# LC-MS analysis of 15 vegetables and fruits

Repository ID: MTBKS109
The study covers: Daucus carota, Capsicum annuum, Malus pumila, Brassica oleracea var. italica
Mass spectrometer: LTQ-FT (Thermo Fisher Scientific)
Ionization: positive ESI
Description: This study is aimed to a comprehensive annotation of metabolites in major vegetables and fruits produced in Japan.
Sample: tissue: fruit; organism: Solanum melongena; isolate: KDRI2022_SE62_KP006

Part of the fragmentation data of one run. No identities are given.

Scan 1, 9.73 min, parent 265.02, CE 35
```text
224.11 : 15%;
224.86 : 100%;
242.58 : 19%
```

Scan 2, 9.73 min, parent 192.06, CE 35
```text
83.88 : 26%;
97.67 : 21%;
103.91 : 6%;
119.17 : 27%;
131.72 : 12%;
146.87 : 92%;
147.85 : 56%;
149.58 : 14%;
150.89 : 48%;
156.08 : 100%;
164.12 : 20%;
171.08 : 50%;
174.10 : 21%;
182.51 : 49%
```

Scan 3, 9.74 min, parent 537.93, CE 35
```text
424.92 : 8%;
492.88 : 100%;
494.02 : 5%;
510.77 : 37%
```

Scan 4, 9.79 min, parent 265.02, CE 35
```text
223.86 : 100%;
241.73 : 16%
```

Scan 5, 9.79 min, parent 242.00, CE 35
```text
182.92 : 8%;
195.88 : 5%;
200.91 : 8%;
223.95 : 100%;
241.73 : 7%
```

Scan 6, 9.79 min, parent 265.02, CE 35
```text
224.12 : 15%;
224.85 : 100%;
242.20 : 4%;
242.81 : 15%
```

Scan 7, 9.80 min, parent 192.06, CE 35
```text
122.08 : 13%;
146.91 : 52%;
147.97 : 67%;
151.02 : 13%;
161.89 : 27%;
164.04 : 100%;
172.48 : 54%;
173.86 : 35%
```

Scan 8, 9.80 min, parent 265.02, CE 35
```text
225.84 : 100%;
243.72 : 15%
```

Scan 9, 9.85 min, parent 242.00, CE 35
```text
182.92 : 17%;
195.97 : 7%;
200.78 : 12%;
223.91 : 100%;
241.76 : 9%
```

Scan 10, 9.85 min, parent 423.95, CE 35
```text
308.88 : 18%;
309.97 : 39%;
310.92 : 17%;
327.75 : 9%;
349.96 : 3%;
377.83 : 6%;
382.84 : 100%;
395.66 : 3%;
400.33 : 18%
```

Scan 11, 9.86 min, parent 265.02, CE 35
```text
224.00 : 11%;
224.84 : 100%;
242.61 : 17%
```

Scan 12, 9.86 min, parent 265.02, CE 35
```text
225.80 : 100%;
243.16 : 3%;
243.76 : 14%
```

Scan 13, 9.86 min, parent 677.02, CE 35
```text
524.08 : 19%;
546.90 : 11%;
560.73 : 20%;
561.79 : 30%;
562.86 : 100%;
564.07 : 41%;
580.24 : 8%;
581.13 : 22%;
603.03 : 20%;
603.87 : 25%;
620.85 : 11%;
622.05 : 12%;
635.50 : 10%;
638.46 : 27%;
639.82 : 20%;
649.93 : 38%;
660.02 : 27%;
668.10 : 18%
```

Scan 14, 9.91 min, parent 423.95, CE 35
```text
308.97 : 18%;
309.99 : 37%;
310.98 : 15%;
327.86 : 7%;
377.84 : 7%;
382.82 : 100%;
395.75 : 4%;
400.17 : 16%;
400.78 : 8%
```

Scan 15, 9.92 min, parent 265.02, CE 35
```text
225.89 : 100%;
243.66 : 16%
```

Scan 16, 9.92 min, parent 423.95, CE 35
```text
198.85 : 6%;
309.99 : 9%;
310.92 : 12%;
311.99 : 31%;
312.95 : 80%;
328.84 : 5%;
329.76 : 8%;
330.58 : 12%;
379.74 : 9%;
382.00 : 3%;
384.89 : 100%;
397.78 : 3%;
401.95 : 5%;
402.65 : 12%
```

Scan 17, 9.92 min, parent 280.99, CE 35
```text
182.94 : 4%;
193.07 : 3%;
234.92 : 9%;
237.07 : 22%;
238.00 : 4%;
239.93 : 6%;
249.05 : 9%;
252.04 : 3%;
253.02 : 13%;
254.87 : 4%;
258.02 : 4%;
262.76 : 18%;
263.97 : 9%;
265.06 : 100%;
270.59 : 9%;
271.66 : 6%
```

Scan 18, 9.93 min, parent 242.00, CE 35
```text
182.86 : 7%;
183.93 : 48%;
196.96 : 30%;
198.95 : 10%;
200.97 : 6%;
201.78 : 9%;
214.95 : 8%;
224.85 : 100%
```

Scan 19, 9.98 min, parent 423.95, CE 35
```text
308.89 : 16%;
309.92 : 44%;
310.93 : 18%;
311.97 : 4%;
326.62 : 4%;
327.81 : 8%;
377.15 : 4%;
377.98 : 17%;
382.89 : 100%;
395.98 : 5%;
400.36 : 14%
```

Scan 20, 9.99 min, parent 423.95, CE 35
```text
198.91 : 8%;
309.92 : 11%;
310.95 : 16%;
312.12 : 29%;
312.91 : 82%;
328.98 : 3%;
330.00 : 6%;
330.74 : 8%;
379.83 : 21%;
381.24 : 3%;
383.82 : 9%;
384.90 : 100%;
398.02 : 4%;
401.51 : 3%;
402.50 : 23%;
407.96 : 4%
```

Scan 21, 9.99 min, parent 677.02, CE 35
```text
410.86 : 13%;
523.39 : 23%;
524.96 : 15%;
526.77 : 36%;
531.00 : 27%;
540.80 : 28%;
562.88 : 100%;
580.97 : 20%;
588.28 : 20%;
603.32 : 42%;
603.92 : 56%;
612.72 : 22%;
619.39 : 25%;
630.65 : 15%;
649.04 : 28%;
649.80 : 16%;
658.25 : 38%;
658.85 : 28%
```

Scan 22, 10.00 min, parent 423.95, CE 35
```text
271.01 : 4%;
308.97 : 16%;
309.99 : 34%;
311.02 : 67%;
311.94 : 10%;
312.99 : 4%;
328.94 : 17%;
346.63 : 6%;
351.03 : 11%;
368.98 : 4%;
378.89 : 47%;
380.86 : 8%;
383.36 : 14%;
384.01 : 100%;
396.81 : 5%;
400.77 : 8%;
401.54 : 23%;
407.10 : 6%
```

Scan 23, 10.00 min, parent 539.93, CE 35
```text
425.92 : 9%;
427.02 : 17%;
493.90 : 100%;
494.93 : 9%;
511.75 : 37%;
512.96 : 5%
```

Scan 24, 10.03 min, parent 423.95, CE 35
```text
310.97 : 3%;
311.97 : 6%;
312.88 : 20%;
384.19 : 10%;
384.89 : 100%;
402.44 : 23%
```

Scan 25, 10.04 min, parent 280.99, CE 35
```text
155.99 : 25%;
169.78 : 8%;
187.03 : 6%;
207.08 : 4%;
235.00 : 9%;
236.14 : 7%;
237.06 : 7%;
239.84 : 71%;
249.03 : 6%;
251.05 : 6%;
252.04 : 28%;
252.99 : 5%;
257.16 : 8%;
258.15 : 10%;
262.84 : 31%;
264.04 : 66%;
265.03 : 100%;
281.10 : 4%
```

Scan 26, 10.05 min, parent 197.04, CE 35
```text
71.98 : 11%;
104.87 : 90%;
119.02 : 35%;
122.97 : 13%;
124.63 : 9%;
136.85 : 10%;
141.02 : 21%;
150.82 : 100%;
152.89 : 88%;
155.89 : 100%;
167.13 : 15%;
169.00 : 56%;
173.98 : 10%;
174.65 : 18%;
175.61 : 61%;
178.98 : 75%;
185.08 : 39%;
188.62 : 26%
```

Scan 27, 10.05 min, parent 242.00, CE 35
```text
183.29 : 6%;
183.98 : 13%;
184.96 : 64%;
190.04 : 6%;
197.92 : 54%;
202.95 : 73%;
208.07 : 33%;
215.94 : 15%;
220.76 : 17%;
225.90 : 100%;
235.02 : 5%
```

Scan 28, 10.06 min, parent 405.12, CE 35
```text
294.01 : 100%;
311.82 : 10%
```

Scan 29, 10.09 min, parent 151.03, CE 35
```text
109.80 : 100%;
127.81 : 4%
```

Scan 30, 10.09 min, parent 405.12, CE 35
```text
294.07 : 100%;
311.72 : 13%
```

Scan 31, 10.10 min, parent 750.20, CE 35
```text
405.34 : 21%;
593.26 : 28%;
633.94 : 25%;
636.29 : 12%;
637.06 : 5%;
675.80 : 46%;
682.25 : 17%;
704.04 : 100%;
732.00 : 66%;
732.85 : 11%
```

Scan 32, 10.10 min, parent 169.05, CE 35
```text
127.83 : 100%;
145.83 : 6%
```

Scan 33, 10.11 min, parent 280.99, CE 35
```text
94.88 : 4%;
155.95 : 21%;
170.00 : 4%;
187.09 : 3%;
235.05 : 9%;
237.05 : 3%;
239.87 : 100%;
245.28 : 5%;
249.02 : 7%;
252.02 : 11%;
257.51 : 9%;
260.40 : 4%;
262.42 : 6%;
263.16 : 16%;
264.03 : 32%;
264.98 : 73%;
269.18 : 4%;
272.05 : 5%
```

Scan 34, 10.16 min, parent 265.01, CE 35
```text
223.83 : 100%;
241.65 : 16%
```

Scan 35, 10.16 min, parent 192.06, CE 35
```text
94.88 : 6%;
119.05 : 17%;
135.95 : 7%;
145.91 : 8%;
146.96 : 21%;
147.93 : 14%;
150.03 : 25%;
150.93 : 100%;
156.17 : 30%;
163.99 : 32%;
168.74 : 9%;
170.92 : 11%;
171.57 : 14%;
174.00 : 26%;
175.06 : 4%;
176.96 : 7%;
179.75 : 18%;
192.04 : 5%
```

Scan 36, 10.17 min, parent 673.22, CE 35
```text
411.20 : 82%;
556.61 : 14%;
574.90 : 48%;
583.02 : 15%;
627.02 : 100%;
636.42 : 12%;
645.62 : 59%
```

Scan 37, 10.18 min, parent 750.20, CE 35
```text
407.51 : 23%;
579.40 : 88%;
703.34 : 100%;
704.90 : 34%;
719.97 : 45%;
734.44 : 69%;
735.33 : 78%;
737.77 : 77%;
740.68 : 89%
```

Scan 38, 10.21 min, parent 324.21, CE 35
```text
211.97 : 4%;
268.12 : 100%
```

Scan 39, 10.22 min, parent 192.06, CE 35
```text
119.08 : 12%;
133.04 : 4%;
134.03 : 5%;
135.86 : 6%;
146.88 : 35%;
147.86 : 12%;
149.62 : 22%;
150.89 : 100%;
156.01 : 13%;
158.90 : 4%;
161.95 : 4%;
164.01 : 23%;
168.91 : 6%;
171.06 : 33%;
174.01 : 37%;
176.99 : 10%;
180.28 : 12%;
183.00 : 4%
```

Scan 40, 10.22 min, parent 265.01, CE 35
```text
223.87 : 100%;
241.69 : 16%
```

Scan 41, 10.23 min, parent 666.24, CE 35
```text
287.99 : 6%;
306.06 : 11%;
324.11 : 45%;
468.18 : 6%;
486.22 : 100%;
504.13 : 11%;
652.35 : 3%
```

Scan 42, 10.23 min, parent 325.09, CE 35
```text
214.05 : 5%;
268.14 : 100%;
269.12 : 23%;
279.14 : 25%
```

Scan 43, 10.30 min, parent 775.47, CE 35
```text
369.13 : 19%;
483.28 : 100%;
485.56 : 17%;
501.37 : 19%;
628.78 : 98%;
644.49 : 17%;
658.26 : 42%;
677.98 : 19%;
679.85 : 18%;
697.18 : 29%;
701.05 : 32%;
709.28 : 16%;
717.44 : 16%;
747.43 : 16%;
751.89 : 22%;
757.07 : 56%;
757.85 : 23%;
766.34 : 44%
```

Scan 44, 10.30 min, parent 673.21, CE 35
```text
239.39 : 30%;
358.43 : 26%;
470.30 : 29%;
472.42 : 30%;
481.75 : 95%;
483.25 : 100%;
484.49 : 47%;
485.31 : 68%;
508.30 : 38%;
509.30 : 29%;
515.53 : 33%;
526.86 : 77%;
581.82 : 40%;
599.56 : 93%;
641.47 : 69%;
649.57 : 32%;
655.15 : 95%;
673.06 : 29%
```

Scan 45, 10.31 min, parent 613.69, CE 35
```text
383.20 : 38%;
384.06 : 13%;
399.25 : 29%;
449.41 : 19%;
467.22 : 53%;
469.04 : 13%;
491.80 : 25%;
499.24 : 34%;
500.77 : 12%;
503.38 : 44%;
517.75 : 23%;
538.56 : 15%;
540.19 : 100%;
582.11 : 19%;
582.95 : 29%;
590.68 : 23%;
595.10 : 27%;
604.58 : 47%
```

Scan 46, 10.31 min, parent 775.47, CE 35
```text
517.59 : 19%;
523.16 : 11%;
538.19 : 52%;
630.24 : 100%;
654.53 : 12%;
666.17 : 19%;
678.55 : 14%;
702.84 : 92%;
721.38 : 39%;
726.96 : 68%;
747.16 : 50%;
750.10 : 30%
```

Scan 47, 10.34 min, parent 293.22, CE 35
```text
129.92 : 4%;
147.02 : 100%;
236.96 : 4%;
246.97 : 4%;
270.00 : 4%;
275.32 : 8%
```

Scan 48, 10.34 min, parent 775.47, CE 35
```text
483.15 : 33%;
486.31 : 15%;
628.89 : 100%;
629.97 : 10%;
643.43 : 15%;
645.25 : 9%;
658.25 : 28%;
664.13 : 12%;
679.90 : 41%;
684.16 : 25%;
688.45 : 40%;
692.28 : 22%;
699.85 : 12%;
702.61 : 47%;
726.68 : 35%;
751.02 : 22%;
757.11 : 82%;
758.17 : 11%
```

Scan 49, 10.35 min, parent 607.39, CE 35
```text
315.27 : 21%;
383.21 : 40%;
393.39 : 8%;
454.17 : 17%;
461.06 : 100%;
484.05 : 36%;
484.93 : 26%;
491.36 : 14%;
511.67 : 32%;
514.21 : 10%;
515.23 : 14%;
533.16 : 13%;
534.53 : 36%;
561.04 : 12%;
584.60 : 9%;
588.46 : 12%;
589.27 : 21%;
590.25 : 14%
```

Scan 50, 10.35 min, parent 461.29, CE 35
```text
315.18 : 100%
```

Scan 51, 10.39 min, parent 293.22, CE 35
```text
129.99 : 4%;
146.97 : 100%;
246.87 : 4%;
275.21 : 5%
```

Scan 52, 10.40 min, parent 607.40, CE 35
```text
315.33 : 45%;
322.97 : 17%;
356.23 : 9%;
461.07 : 100%;
475.36 : 9%;
477.01 : 7%;
483.75 : 11%;
484.41 : 14%;
485.57 : 13%;
491.69 : 10%;
492.91 : 19%;
500.67 : 9%;
508.98 : 7%;
515.17 : 9%;
533.63 : 31%;
534.85 : 11%;
584.84 : 12%;
589.21 : 10%
```

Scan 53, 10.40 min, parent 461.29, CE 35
```text
315.20 : 100%
```

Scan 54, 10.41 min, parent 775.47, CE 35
```text
385.25 : 11%;
483.36 : 17%;
485.44 : 15%;
611.05 : 10%;
627.14 : 13%;
629.03 : 100%;
638.28 : 24%;
651.54 : 4%;
657.23 : 31%;
667.15 : 16%;
692.92 : 15%;
703.43 : 33%;
714.24 : 36%;
715.92 : 25%;
722.05 : 11%;
732.89 : 8%;
743.29 : 16%
```

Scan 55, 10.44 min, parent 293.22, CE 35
```text
130.04 : 5%;
146.94 : 100%;
246.97 : 4%;
275.15 : 5%
```

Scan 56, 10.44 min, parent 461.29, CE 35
```text
315.18 : 100%
```

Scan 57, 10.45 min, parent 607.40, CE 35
```text
222.96 : 5%;
314.89 : 4%;
315.63 : 5%;
325.39 : 5%;
437.06 : 6%;
461.11 : 48%;
491.44 : 5%;
501.48 : 3%;
511.26 : 23%;
515.13 : 11%;
523.23 : 100%;
534.15 : 10%;
539.30 : 28%;
543.05 : 5%;
561.30 : 5%;
576.69 : 3%;
588.70 : 14%;
589.70 : 15%
```

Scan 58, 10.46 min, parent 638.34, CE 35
```text
492.05 : 100%;
537.23 : 12%;
554.26 : 8%;
564.79 : 3%
```

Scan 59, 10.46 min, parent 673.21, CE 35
```text
412.41 : 27%;
427.06 : 14%;
456.30 : 18%;
484.41 : 19%;
499.65 : 15%;
501.60 : 11%;
509.15 : 24%;
525.16 : 32%;
526.05 : 43%;
527.30 : 100%;
539.65 : 20%;
541.13 : 37%;
544.84 : 11%;
589.28 : 17%;
599.34 : 38%;
634.82 : 19%;
639.17 : 14%;
655.09 : 16%
```

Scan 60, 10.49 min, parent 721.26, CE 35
```text
537.18 : 100%;
637.17 : 4%
```
